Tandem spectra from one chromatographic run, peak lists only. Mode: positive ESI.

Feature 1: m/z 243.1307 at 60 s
pic 159.9437 / 33
pic 163.0453 / 37
pic 165.0816 / 43
pic 197.1303 / 100
pic 202.9431 / 51
pic 207.0063 / 23
pic 211.0120 / 35
pic 214.9337 / 40
pic 221.0271 / 41
pic 225.9527 / 27
pic 228.9906 / 48
pic 243.1324 / 48

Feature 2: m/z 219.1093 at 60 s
pic 84.9597 / 8
pic 117.0098 / 4
pic 135.0475 / 6
pic 162.9207 / 5
pic 216.1850 / 10
pic 216.7626 / 8
pic 217.1031 / 100
pic 219.1122 / 70

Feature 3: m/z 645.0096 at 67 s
pic 115.9579 / 30
pic 128.1063 / 36
pic 170.9633 / 39
pic 189.9606 / 32
pic 199.1498 / 30
pic 237.0616 / 42
pic 309.0118 / 35
pic 340.0084 / 32
pic 458.9183 / 38
pic 465.9449 / 35
pic 486.5246 / 30
pic 502.3348 / 45
pic 511.8842 / 25
pic 511.9239 / 51
pic 517.8509 / 45
pic 518.7277 / 48
pic 554.1069 / 57
pic 583.0181 / 32
pic 602.0024 / 29
pic 603.0169 / 54
pic 611.9854 / 29
pic 645.0110 / 100

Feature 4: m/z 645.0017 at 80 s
pic 148.1094 / 30
pic 191.9915 / 23
pic 253.0744 / 37
pic 327.9128 / 20
pic 337.8882 / 20
pic 366.8779 / 28
pic 384.9673 / 21
pic 387.3566 / 22
pic 472.0468 / 19
pic 504.4091 / 33
pic 506.8079 / 24
pic 512.8721 / 20
pic 518.9958 / 24
pic 533.3860 / 27
pic 571.9467 / 47
pic 582.0015 / 22
pic 602.0214 / 22
pic 625.0471 / 21
pic 638.1932 / 24
pic 641.4718 / 29
pic 642.4471 / 44
pic 645.0077 / 100

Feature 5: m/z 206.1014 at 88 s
pic 118.0656 / 9
pic 132.0836 / 8
pic 144.0817 / 6
pic 146.0617 / 30
pic 188.0710 / 100
pic 189.0743 / 12
pic 206.0980 / 5

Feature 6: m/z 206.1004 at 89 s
pic 118.0638 / 17
pic 143.0687 / 5
pic 144.0813 / 15
pic 146.0596 / 30
pic 170.0596 / 9
pic 188.0715 / 100
pic 189.0719 / 5

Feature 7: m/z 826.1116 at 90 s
pic 118.0616 / 7
pic 146.0565 / 6
pic 171.0621 / 6
pic 188.0689 / 50
pic 189.0767 / 9
pic 201.0722 / 7
pic 204.9693 / 14
pic 205.0797 / 7
pic 205.0969 / 14
pic 206.1149 / 6
pic 309.9513 / 6
pic 403.2045 / 6
pic 413.9793 / 7
pic 415.9739 / 6
pic 416.3574 / 8
pic 424.9610 / 7
pic 455.9929 / 6
pic 513.0472 / 8
pic 539.9937 / 17
pic 622.0295 / 100
pic 623.0311 / 15
pic 693.5843 / 10

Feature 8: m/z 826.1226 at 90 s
pic 188.0703 / 36
pic 205.0984 / 24
pic 245.9397 / 6
pic 246.9129 / 5
pic 285.9482 / 5
pic 290.9319 / 8
pic 384.0125 / 6
pic 411.9760 / 10
pic 413.9875 / 11
pic 458.8456 / 6
pic 464.0317 / 7
pic 477.9831 / 6
pic 540.0059 / 18
pic 551.2586 / 6
pic 577.1557 / 8
pic 580.2391 / 6
pic 594.6878 / 6
pic 621.9831 / 15
pic 622.0224 / 100
pic 623.0342 / 22
pic 681.4703 / 6
pic 732.1359 / 5

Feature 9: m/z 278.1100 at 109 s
pic 114.0634 / 34
pic 120.0811 / 29
pic 121.0832 / 21
pic 130.0640 / 25
pic 149.0521 / 35
pic 159.1197 / 21
pic 184.9407 / 19
pic 189.0651 / 18
pic 205.0372 / 19
pic 207.0070 / 32
pic 207.0608 / 22
pic 215.0769 / 21
pic 217.2381 / 47
pic 221.0750 / 26
pic 225.1089 / 19
pic 240.1316 / 20
pic 259.1139 / 45
pic 269.0666 / 25
pic 274.9109 / 21
pic 275.1122 / 57
pic 276.0739 / 21
pic 276.1117 / 100

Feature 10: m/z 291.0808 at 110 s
pic 120.0792 / 8
pic 133.0191 / 4
pic 143.0551 / 10
pic 159.0707 / 5
pic 178.9956 / 6
pic 181.0346 / 9
pic 193.0574 / 4
pic 207.0463 / 10
pic 221.0749 / 7
pic 222.0165 / 14
pic 227.1061 / 9
pic 231.0809 / 9
pic 234.0301 / 6
pic 239.1149 / 5
pic 241.0450 / 6
pic 249.0470 / 5
pic 267.0816 / 6
pic 289.0899 / 100
pic 291.0827 / 73

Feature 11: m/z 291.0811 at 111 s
pic 139.0094 / 4
pic 142.0477 / 4
pic 151.0273 / 4
pic 177.0426 / 6
pic 221.0683 / 17
pic 231.0759 / 4
pic 239.0468 / 5
pic 239.0767 / 4
pic 240.8938 / 4
pic 256.0411 / 5
pic 280.0391 / 5
pic 289.0892 / 100
pic 289.1295 / 7
pic 291.0813 / 93

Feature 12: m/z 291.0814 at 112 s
pic 89.0601 / 5
pic 172.0723 / 5
pic 177.0066 / 5
pic 195.0524 / 9
pic 205.0142 / 4
pic 223.9863 / 5
pic 231.0821 / 6
pic 233.0736 / 7
pic 239.0800 / 8
pic 245.0937 / 5
pic 246.9362 / 5
pic 249.0485 / 5
pic 255.0784 / 5
pic 256.1161 / 5
pic 265.0970 / 8
pic 274.1291 / 7
pic 288.0457 / 4
pic 289.0025 / 6
pic 289.0883 / 100
pic 291.0841 / 97

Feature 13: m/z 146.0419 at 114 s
pic 89.0581 / 7
pic 90.9454 / 13
pic 100.0272 / 23
pic 100.9905 / 11
pic 104.0291 / 21
pic 104.0435 / 14
pic 111.0203 / 12
pic 113.0382 / 15
pic 113.0943 / 15
pic 114.9733 / 10
pic 116.0060 / 12
pic 116.9692 / 8
pic 117.9596 / 16
pic 126.0419 / 80
pic 133.0204 / 10
pic 133.0358 / 17
pic 134.9736 / 16
pic 135.0490 / 20
pic 146.0411 / 100

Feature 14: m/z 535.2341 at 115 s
pic 118.9714 / 5
pic 188.9161 / 4
pic 225.0054 / 5
pic 231.1092 / 4
pic 261.1297 / 11
pic 262.1356 / 5
pic 275.9609 / 4
pic 277.1179 / 5
pic 278.0878 / 4
pic 279.1198 / 5
pic 293.9463 / 4
pic 295.1272 / 4
pic 297.0943 / 100
pic 298.0978 / 18
pic 299.1017 / 5
pic 316.1312 / 4
pic 343.0229 / 4
pic 395.0385 / 8
pic 424.7757 / 4
pic 529.2134 / 6

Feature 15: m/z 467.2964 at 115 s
pic 86.0950 / 6
pic 116.0671 / 22
pic 196.9572 / 8
pic 205.9200 / 9
pic 227.0763 / 6
pic 229.1515 / 100
pic 230.1524 / 25
pic 231.1712 / 8
pic 261.1262 / 10
pic 281.1429 / 7
pic 291.0837 / 14
pic 292.9209 / 9
pic 304.0614 / 9
pic 319.1302 / 7
pic 335.0504 / 7
pic 337.1738 / 10
pic 346.8173 / 7
pic 357.2215 / 8
pic 406.1297 / 8
pic 407.9243 / 7
pic 445.0981 / 9
pic 465.1788 / 7

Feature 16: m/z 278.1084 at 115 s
pic 143.0753 / 10
pic 143.1207 / 9
pic 166.0850 / 15
pic 181.0366 / 6
pic 207.0532 / 15
pic 214.9158 / 8
pic 217.1008 / 6
pic 218.1093 / 6
pic 218.9418 / 6
pic 219.1078 / 6
pic 227.0803 / 6
pic 229.1556 / 7
pic 257.8896 / 6
pic 257.9147 / 9
pic 259.1147 / 12
pic 272.9177 / 6
pic 275.1145 / 14
pic 276.0552 / 6
pic 276.1126 / 100
pic 278.1117 / 21

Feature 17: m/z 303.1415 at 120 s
pic 86.0956 / 36
pic 115.0535 / 39
pic 119.0854 / 26
pic 136.0849 / 31
pic 137.0614 / 24
pic 147.1171 / 37
pic 171.0220 / 20
pic 187.9900 / 21
pic 188.1115 / 41
pic 209.8850 / 28
pic 219.0503 / 33
pic 224.0951 / 43
pic 253.9084 / 28
pic 254.2004 / 30
pic 259.0844 / 31
pic 262.1667 / 41
pic 263.9072 / 32
pic 293.0944 / 33
pic 295.1467 / 29
pic 303.1372 / 100

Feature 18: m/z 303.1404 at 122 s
pic 134.0553 / 7
pic 144.0379 / 6
pic 151.0693 / 8
pic 162.9225 / 7
pic 172.0513 / 10
pic 182.9026 / 8
pic 196.9523 / 6
pic 199.8569 / 7
pic 209.1282 / 8
pic 214.1848 / 7
pic 256.0906 / 6
pic 259.1107 / 6
pic 261.0533 / 5
pic 261.1754 / 7
pic 265.0154 / 8
pic 270.9048 / 5
pic 280.8712 / 5
pic 281.0064 / 13
pic 281.9017 / 6
pic 284.1840 / 5
pic 284.2860 / 10
pic 303.1427 / 100

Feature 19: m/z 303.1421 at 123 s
pic 101.0708 / 5
pic 113.0596 / 4
pic 116.0505 / 3
pic 142.0807 / 4
pic 144.0452 / 6
pic 158.0431 / 5
pic 171.0946 / 4
pic 199.1655 / 4
pic 215.0731 / 6
pic 216.9686 / 5
pic 221.1493 / 4
pic 245.1375 / 6
pic 247.0914 / 3
pic 268.0955 / 6
pic 281.0251 / 3
pic 281.9084 / 5
pic 284.0945 / 4
pic 286.2537 / 7
pic 297.0249 / 4
pic 299.9384 / 3
pic 301.1247 / 4
pic 303.1406 / 100

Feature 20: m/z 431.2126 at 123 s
pic 123.1183 / 8
pic 144.0706 / 5
pic 169.0638 / 8
pic 187.1084 / 7
pic 201.1290 / 13
pic 203.1028 / 100
pic 213.0583 / 6
pic 229.1179 / 7
pic 232.1197 / 7
pic 285.8210 / 7
pic 296.1189 / 5
pic 331.1371 / 5
pic 336.8572 / 5
pic 363.9916 / 8
pic 368.2357 / 6
pic 396.1918 / 6
pic 397.9925 / 7
pic 415.2022 / 7
pic 415.7115 / 9
pic 429.1482 / 5
pic 429.2516 / 11
pic 431.2149 / 11

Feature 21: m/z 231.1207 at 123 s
pic 86.0966 / 7
pic 144.1392 / 9
pic 153.0654 / 12
pic 170.9830 / 9
pic 199.1791 / 5
pic 204.8900 / 8
pic 208.1499 / 11
pic 214.9298 / 9
pic 215.0901 / 10
pic 231.1195 / 100

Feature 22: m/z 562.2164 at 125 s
pic 104.0539 / 12
pic 129.0699 / 6
pic 151.0898 / 7
pic 187.1093 / 100
pic 187.8216 / 8
pic 188.1112 / 16
pic 208.7620 / 7
pic 217.0827 / 14
pic 239.0891 / 9
pic 245.0685 / 8
pic 318.1443 / 6
pic 329.1262 / 7
pic 338.0780 / 7
pic 398.1663 / 6
pic 404.9291 / 7
pic 419.1315 / 6
pic 500.5021 / 7
pic 503.0678 / 7
pic 549.0682 / 6
pic 555.3116 / 6
pic 556.1788 / 8
pic 562.2239 / 15

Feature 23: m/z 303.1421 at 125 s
pic 80.9477 / 4
pic 81.0711 / 6
pic 129.0564 / 7
pic 148.1168 / 4
pic 177.9478 / 5
pic 184.0012 / 4
pic 189.1242 / 4
pic 197.0386 / 5
pic 204.9839 / 5
pic 212.9500 / 4
pic 217.1008 / 4
pic 223.1040 / 3
pic 226.8994 / 3
pic 228.1178 / 6
pic 247.1106 / 5
pic 259.1124 / 4
pic 278.1647 / 6
pic 284.1777 / 4
pic 303.1400 / 100

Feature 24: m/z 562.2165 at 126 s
pic 182.0608 / 5
pic 183.1592 / 4
pic 187.1082 / 100
pic 188.1117 / 6
pic 217.0840 / 20
pic 231.0450 / 4
pic 231.1115 / 5
pic 232.0169 / 4
pic 245.0747 / 7
pic 277.0820 / 6
pic 300.1488 / 7
pic 301.9825 / 5
pic 317.9546 / 6
pic 318.1471 / 17
pic 327.1380 / 4
pic 376.1071 / 10
pic 380.0694 / 5
pic 387.1865 / 4
pic 417.1408 / 5
pic 454.4872 / 4
pic 551.8309 / 5
pic 562.2217 / 10

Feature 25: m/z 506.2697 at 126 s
pic 118.0600 / 9
pic 126.0533 / 10
pic 134.0739 / 13
pic 142.0719 / 10
pic 170.0806 / 11
pic 177.0231 / 14
pic 180.0761 / 15
pic 181.0796 / 10
pic 185.0681 / 9
pic 236.9610 / 10
pic 283.1588 / 9
pic 292.0656 / 10
pic 304.1832 / 9
pic 307.1172 / 11
pic 344.4140 / 10
pic 403.1989 / 10
pic 414.9790 / 9
pic 427.2860 / 9
pic 450.4933 / 9
pic 503.1597 / 10
pic 504.1877 / 9
pic 506.2708 / 100

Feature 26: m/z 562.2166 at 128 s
pic 187.1075 / 100
pic 188.1094 / 8
pic 217.0811 / 13
pic 245.0761 / 12
pic 318.1493 / 7
pic 319.1550 / 4
pic 376.1169 / 10
pic 378.1243 / 4
pic 403.1105 / 4
pic 434.0467 / 4
pic 443.2206 / 4
pic 444.4836 / 4
pic 562.2147 / 13

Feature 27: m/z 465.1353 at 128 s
pic 84.0441 / 10
pic 85.0282 / 8
pic 120.0799 / 18
pic 134.0900 / 7
pic 142.0784 / 7
pic 145.0430 / 9
pic 157.0971 / 10
pic 160.0643 / 9
pic 173.0604 / 11
pic 178.9364 / 7
pic 199.0363 / 10
pic 239.0875 / 7
pic 240.1596 / 10
pic 268.1306 / 7
pic 283.1742 / 7
pic 296.0750 / 8
pic 312.1037 / 8
pic 325.0783 / 9
pic 371.0629 / 10
pic 387.0331 / 10
pic 397.2105 / 12
pic 465.1382 / 100

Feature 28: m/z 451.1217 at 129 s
pic 120.0804 / 7
pic 130.0797 / 5
pic 147.1099 / 9
pic 161.1389 / 8
pic 187.0031 / 5
pic 195.0583 / 7
pic 196.0664 / 6
pic 213.0887 / 6
pic 229.9695 / 6
pic 242.1070 / 7
pic 244.1362 / 5
pic 277.1028 / 6
pic 280.9522 / 5
pic 283.0849 / 5
pic 321.1740 / 7
pic 331.1792 / 5
pic 345.1424 / 7
pic 349.1820 / 7
pic 369.0993 / 5
pic 432.1313 / 8
pic 449.1466 / 11
pic 451.1245 / 100

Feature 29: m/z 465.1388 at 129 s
pic 91.0535 / 3
pic 120.0833 / 4
pic 133.0821 / 4
pic 135.9761 / 3
pic 145.0970 / 3
pic 146.0573 / 4
pic 178.1093 / 4
pic 185.0920 / 5
pic 203.1035 / 8
pic 215.1479 / 4
pic 239.0853 / 6
pic 239.1497 / 4
pic 265.9766 / 4
pic 268.1392 / 4
pic 287.1511 / 4
pic 321.1251 / 4
pic 324.0393 / 4
pic 436.1438 / 4
pic 439.9966 / 4
pic 445.1623 / 3
pic 463.1746 / 4
pic 465.1360 / 100

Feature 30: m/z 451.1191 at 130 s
pic 80.9481 / 7
pic 122.1065 / 7
pic 142.9423 / 6
pic 147.1175 / 15
pic 166.0856 / 9
pic 201.1194 / 7
pic 217.0466 / 9
pic 233.1539 / 8
pic 238.9486 / 9
pic 243.0426 / 11
pic 284.1220 / 6
pic 300.1596 / 7
pic 316.1666 / 8
pic 321.0068 / 11
pic 331.1067 / 7
pic 367.1310 / 8
pic 408.0914 / 12
pic 409.0894 / 6
pic 411.3769 / 6
pic 413.2092 / 11
pic 449.1050 / 6
pic 451.1216 / 100

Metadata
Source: Homo sapiens
MS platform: maXis
Study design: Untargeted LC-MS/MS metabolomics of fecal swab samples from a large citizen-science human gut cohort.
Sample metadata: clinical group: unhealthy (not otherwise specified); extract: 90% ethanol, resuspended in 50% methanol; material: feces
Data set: AmericanGut3K dataset
Accession: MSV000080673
